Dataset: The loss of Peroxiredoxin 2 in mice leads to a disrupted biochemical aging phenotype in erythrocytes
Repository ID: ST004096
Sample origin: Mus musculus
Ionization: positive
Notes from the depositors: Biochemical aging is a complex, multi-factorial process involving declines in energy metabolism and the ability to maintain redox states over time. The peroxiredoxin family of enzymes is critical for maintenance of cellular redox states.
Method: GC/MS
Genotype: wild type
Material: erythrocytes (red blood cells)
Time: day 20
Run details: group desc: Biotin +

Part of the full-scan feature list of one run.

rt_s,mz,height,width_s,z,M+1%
851,197.1,6.3e4,2,-,-
851,206.3,2.4e5,2,-,-
851,136.9,8.6e4,2,-,-
851,55.2,8.2e4,7,-,-
852,221.1,1.3e5,4,-,-
852,96.8,6.6e4,2,-,-
852,132.5,8.0e4,2,-,-
853,341.1,2.5e5,13,-,-
853,117.1,7.6e4,1,-,-
853,206.5,2.6e5,3,-,-
853,249.0,6.7e4,2,-,-
853,81.1,6.6e4,3,-,-
854,299.2,1.4e5,2,1,29
854,93.0,9.0e4,4,-,-
854,130.9,8.0e4,1,-,-
854,95.3,8.0e4,2,-,-
854,77.1,7.0e4,4,-,-
854,253.1,8.4e4,1,1,25
854,430.2,7.5e4,1,-,-
855,340.7,1.5e5,1,-,-
855,265.1,1.3e5,2,-,-
856,205.7,1.4e5,1,-,-
856,132.1,6.1e4,3,-,-
856,67.0,6.0e4,1,-,-
856,190.4,9.3e4,2,-,-
856,119.0,6.1e4,2,-,-
857,72.2,1.2e5,3,-,-
857,192.1,8.2e4,4,-,-
857,280.7,1.4e5,2,-,-
857,324.9,9.8e4,4,-,-
857,145.9,6.1e4,1,-,-
858,340.2,7.9e4,3,-,-
858,69.1,6.3e4,8,-,-
858,178.3,6.1e4,3,-,-
859,179.1,6.8e4,2,-,-
859,249.1,6.4e4,5,-,-
859,222.2,6.1e4,1,-,-
859,343.1,9.5e4,2,-,-
859,146.3,8.9e4,8,-,-
859,93.0,7.4e4,2,-,-
860,401.1,8.1e4,3,-,-
860,112.2,7.8e4,2,-,-
861,132.6,9.9e4,2,-,-
861,204.7,8.7e4,5,-,-
861,299.2,1.1e5,6,-,-
861,177.0,9.5e4,4,-,-
861,339.6,6.3e4,2,-,-
861,71.9,6.5e4,2,-,-
861,135.0,1.1e5,3,-,-
861,326.2,7.7e4,1,-,-
861,115.2,6.5e4,2,-,-
862,267.1,1.4e5,5,-,-
862,279.0,6.7e4,2,-,-
862,355.3,7.6e4,2,-,-
862,197.3,7.3e4,3,-,-
862,82.0,6.9e4,1,-,-
862,223.2,6.5e4,2,-,-
862,280.5,8.4e4,1,-,-
862,119.2,7.6e4,1,-,-
862,357.2,7.4e4,2,-,-
863,329.1,6.9e4,1,-,-
863,176.9,8.7e4,1,-,-
863,249.1,7.9e4,4,1,28
863,95.3,8.3e4,6,-,-
864,77.1,8.4e4,2,-,-
864,131.0,8.7e4,3,-,-
864,268.1,7.6e4,1,-,-
864,342.9,7.6e4,2,-,-
864,72.3,1.7e5,2,-,-
865,266.7,1.3e5,2,-,-
865,146.1,7.6e4,4,-,-
865,205.2,1.2e5,9,-,-
865,118.9,8.5e4,5,-,-
865,96.7,7.0e4,2,-,-
865,340.0,9.4e4,2,-,-
865,280.6,1.9e5,3,-,-
865,326.0,7.7e4,3,-,-
865,328.0,6.4e4,2,-,-
866,192.1,1.2e5,4,-,-
866,145.6,6.7e4,2,-,-
866,163.0,8.0e4,3,-,-
866,97.2,6.0e4,2,-,-
866,132.2,6.4e4,3,-,-
866,96.1,1.8e5,14,-,-
866,219.1,7.4e4,4,-,-
867,340.7,2.1e5,1,-,-
867,197.3,6.6e4,1,-,-
867,325.3,7.7e4,2,-,-
867,129.1,6.8e4,2,-,-
868,103.0,6.8e4,2,-,-
868,343.2,1.1e5,5,-,-
868,194.1,7.8e4,3,-,-
868,415.1,7.6e4,2,-,-
868,326.1,7.2e4,2,-,-
868,146.1,9.3e4,2,-,-
868,146.5,9.0e4,3,-,-
868,179.1,6.9e4,2,-,-
868,69.1,6.7e4,5,-,-
868,95.4,1.0e5,1,-,-
868,428.8,8.1e4,3,-,-
869,283.1,2.3e5,3,-,-
869,324.8,1.3e5,3,-,-
869,190.5,1.3e5,3,-,-
869,177.1,7.6e4,5,-,-
869,355.1,1.5e5,13,-,-
869,267.1,1.3e5,8,-,-
869,279.9,8.5e4,1,-,-
869,269.1,7.5e4,1,-,-
869,251.1,7.1e4,2,-,-
869,204.3,6.8e4,5,-,-
869,203.1,6.5e4,2,-,-
869,249.0,8.3e4,2,-,-
870,299.2,1.3e5,2,1,28
870,74.1,1.6e5,9,-,-
870,135.0,7.1e4,2,-,-
870,280.6,1.9e5,2,-,-
870,190.2,7.7e4,2,-,-
870,197.2,6.0e4,4,-,-
871,326.1,8.8e4,1,-,-
871,266.1,6.0e4,2,-,-
872,221.4,1.1e5,2,-,-
872,115.1,8.3e4,2,-,-
872,279.1,6.7e4,3,-,-
872,221.1,1.4e5,4,-,-
873,253.1,6.2e4,3,-,-
873,225.1,6.2e4,2,-,-
873,132.3,8.6e4,2,-,-
873,268.0,6.7e4,1,-,-
873,415.9,6.0e4,1,-,-
874,325.3,8.5e4,1,-,-
874,103.0,7.5e4,3,-,-
874,134.7,6.8e4,2,-,-
874,81.2,6.7e4,1,-,-
874,72.0,6.1e4,3,-,-
874,131.2,7.3e4,4,-,-
874,340.2,7.9e4,3,-,-
874,344.2,6.2e4,1,-,-
874,148.8,6.7e4,1,-,-
875,132.8,1.8e5,3,-,-
875,278.8,6.4e4,3,-,-
875,192.7,9.3e4,3,-,-
875,265.3,8.0e4,3,-,-
875,133.4,7.4e4,2,-,-
875,96.9,6.9e4,1,-,-
875,313.1,6.8e4,2,-,-
876,265.0,1.2e5,8,-,-
876,119.0,1.0e5,8,-,-
876,268.1,6.1e4,5,-,-
876,145.0,6.0e4,3,-,-
876,204.2,6.2e4,4,-,-
876,280.7,2.0e5,1,-,-
877,428.7,6.8e4,1,-,-
877,163.0,6.2e4,2,-,-
877,251.1,9.2e4,4,-,-
877,195.2,6.3e4,2,-,-
877,328.1,6.7e4,2,-,-
878,266.1,8.8e4,1,-,-
878,430.2,7.3e4,2,-,-
878,97.1,6.2e4,3,-,-
878,219.3,7.4e4,2,-,-
878,210.2,9.2e4,1,-,-
879,399.3,6.5e4,2,-,-
879,205.3,1.5e5,11,-,-
879,74.2,1.4e5,2,-,-
879,265.0,1.1e5,1,-,-
879,134.2,1.1e5,1,-,-
879,204.4,1.0e5,3,-,-
879,119.0,1.7e5,1,-,-
879,220.1,6.2e4,2,-,-
880,149.1,1.2e5,3,-,-
880,204.1,9.9e4,3,-,-
880,179.2,8.2e4,1,-,-
883,450.4,1.9e5,2,1,23
883,448.5,9.5e4,2,-,-
883,250.8,6.7e4,2,-,-
883,98.1,2.5e5,2,-,-
883,86.1,2.5e5,1,-,-
883,357.1,2.3e5,2,-,-
883,372.2,2.3e5,2,-,-
883,343.1,2.2e5,3,-,-
883,344.3,1.6e5,2,-,-
883,371.3,1.4e5,3,-,-
883,277.3,1.4e5,2,-,-
883,100.1,1.2e5,2,-,-
883,60.1,1.1e5,2,-,-
883,431.2,8.9e4,2,-,-
883,345.5,8.2e4,2,-,-
883,62.1,7.0e4,2,-,-
883,462.5,6.8e4,1,-,-
883,190.3,3.0e5,2,-,-
883,154.2,2.2e5,3,-,-
883,140.2,2.2e5,2,-,-
883,54.2,2.1e5,1,-,-
883,222.2,1.5e5,3,-,-
883,87.1,1.3e5,2,-,-
883,243.1,1.2e5,2,-,-
883,289.4,8.4e4,2,-,-
883,236.1,6.4e4,1,-,-
884,299.3,2.8e5,3,-,-
884,457.3,2.7e5,2,-,-
